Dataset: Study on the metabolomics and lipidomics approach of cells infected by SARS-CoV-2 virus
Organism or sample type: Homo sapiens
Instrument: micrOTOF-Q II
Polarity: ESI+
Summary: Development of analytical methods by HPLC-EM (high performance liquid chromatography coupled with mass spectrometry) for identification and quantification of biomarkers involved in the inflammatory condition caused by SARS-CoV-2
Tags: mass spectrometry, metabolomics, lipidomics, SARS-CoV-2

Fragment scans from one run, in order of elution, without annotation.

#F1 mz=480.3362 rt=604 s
top, above 60% of base peak | 480.3428
mid, 5-25% | 104.1015	341.3018	124.9971
low, below 5% | 476.9532	98.9792	262.2092	105.0995	389.2404	427.3050	339.2773	95.0802	112.1068	299.0693	435.2856	477.8738	283.1652	306.1378	310.3139	331.2159	342.2859	464.3798

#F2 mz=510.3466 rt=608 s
top, above 60% of base peak | 510.3526
high, 25-60% | 104.1037
mid, 5-25% | 492.3446	124.9940	327.2066
low, below 5% | 98.9788	133.0838	493.3302	283.1650	328.2190	95.0564	388.0393	367.2579	309.1915	507.9078

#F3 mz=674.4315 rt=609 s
top, above 60% of base peak | 674.4343
mid, 5-25% | 124.9935	184.0709
low, below 5% | 658.4519	639.4257	98.9855	309.2890	672.4610	508.3091	331.1004	121.0582	672.2993	222.1431	630.4326	64.9011	533.4558	661.3547	631.3959	267.7236	672.7629	183.9220	670.9888

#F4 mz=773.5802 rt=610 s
top, above 60% of base peak | 773.5892
mid, 5-25% | 385.2635	184.0715	124.9974	770.5584
low, below 5% | 104.1015	741.5264	757.7940	468.3079	632.5485	315.2514	556.8867	757.5854	387.3608	714.4330	98.9749	631.6345	771.7158	704.6060	617.5109	405.3173	641.5860

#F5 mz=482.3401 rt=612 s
top, above 60% of base peak | 341.3041
high, 25-60% | 104.1054	342.3047
mid, 5-25% | 480.3484	125.0032	310.3029	343.3084	98.9770
low, below 5% | 124.0097	422.2953	299.2954	421.2935

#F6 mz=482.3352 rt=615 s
top, above 60% of base peak | 341.3038
high, 25-60% | 104.1020
mid, 5-25% | 342.3091	310.3207	124.9988	421.2766
low, below 5% | 98.9771	343.3098	480.3493

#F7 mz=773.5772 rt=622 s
top, above 60% of base peak | 773.5875
mid, 5-25% | 184.0720	385.2823	392.2916	655.3711	124.9912	386.2903	361.3031	731.9124
low, below 5% | 718.4173	771.0005	510.3343	105.0864	508.2560	768.7271	282.2804	633.3745	684.4171	635.5112	769.5530	387.9916	57.9698

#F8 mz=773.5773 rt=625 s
top, above 60% of base peak | 773.5795
mid, 5-25% | 385.2656	125.0025	392.2850	635.5447	184.0740	104.1132	386.2690
low, below 5% | 129.0664	333.2781	746.5850	632.5579	393.2913	508.3111	572.2363	635.7357	740.6658	769.9703	307.3124	573.4792	385.0786	770.1751

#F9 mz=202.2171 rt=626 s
top, above 60% of base peak | 142.1548	100.1094
mid, 5-25% | 143.1557	202.2138
low, below 5% | 90.0770

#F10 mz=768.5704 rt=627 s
top, above 60% of base peak | 627.5308
high, 25-60% | 628.5363	766.5656
mid, 5-25% | 629.5404	124.9972	184.0809
low, below 5% | 758.5580	341.3056	105.0626

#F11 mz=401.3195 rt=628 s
top, above 60% of base peak | 295.2285	277.2089
high, 25-60% | 365.3080	107.0772	95.0799
mid, 5-25% | 113.1185	111.1294	100.1063	399.2756	100.0526	111.0215	278.2180	279.2352	283.9626	366.3247	296.2245	149.0956	293.3031	282.2352	278.8820	105.0620	278.1013

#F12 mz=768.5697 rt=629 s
top, above 60% of base peak | 768.5776	627.5345
high, 25-60% | 628.5298	766.5688
mid, 5-25% | 629.5504	184.0790	124.9981
low, below 5% | 341.3068	760.5601	630.5470	758.5695	766.7758	104.1052	310.2993	105.0753
